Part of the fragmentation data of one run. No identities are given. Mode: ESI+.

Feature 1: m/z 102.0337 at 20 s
m/z 56.9653:22, 60.0447:5, 71.9520:13, 74.0602:5, 79.0180:2, 84.9597:100, 97.0076:14

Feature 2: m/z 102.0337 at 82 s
m/z 56.9653:25, 60.0449:4, 71.9523:16, 74.0602:7, 78.9973:3, 84.9598:100, 97.0077:16

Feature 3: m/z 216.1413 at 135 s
m/z 74.0965:8, 80.9480:100, 90.9765:25, 92.0526:12, 120.8895:4, 133.9297:9, 151.9395:21, 170.8861:5, 176.1458:7, 216.1420:91

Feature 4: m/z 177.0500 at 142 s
m/z 68.0006:4, 74.9044:4, 88.0216:8, 98.9844:7, 119.0493:8, 121.1013:4, 149.0234:100, 150.0549:5, 153.9373:10

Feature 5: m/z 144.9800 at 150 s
m/z 62.9294:19, 103.9554:13, 121.9660:100, 144.9820:6

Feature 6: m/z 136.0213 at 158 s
m/z 94.0650:1, 111.9682:2, 136.0214:100

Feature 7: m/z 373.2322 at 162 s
m/z 68.9484:5, 90.8648:5, 90.9764:6, 91.0572:10, 355.4349:7, 373.2324:100

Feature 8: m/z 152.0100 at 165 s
m/z 88.0040:100, 89.0017:14, 95.0858:14, 97.0096:62, 111.9681:13, 115.9640:21, 133.9751:12

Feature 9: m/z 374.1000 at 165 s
m/z 71.0843:2, 73.0471:32, 74.0505:3, 75.0438:5, 91.0573:100, 92.0569:15, 93.0542:23, 114.0733:5, 270.9757:6, 285.0085:6, 286.0103:5, 287.0065:38, 288.0066:17, 305.0160:5, 305.3044:3, 357.0669:27, 358.0713:14

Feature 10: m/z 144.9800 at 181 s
m/z 62.9294:18, 103.9554:10, 121.9660:100, 144.9821:5

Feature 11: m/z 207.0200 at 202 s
m/z 115.9640:100, 116.9721:5, 133.9745:32, 156.9908:6, 165.9909:6, 184.0015:11

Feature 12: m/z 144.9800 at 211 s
m/z 62.9294:17, 103.9554:11, 121.9661:100, 144.9819:6

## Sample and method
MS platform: Q Exactive
Run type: blank
Title: ONR Primary - Rat - fecal
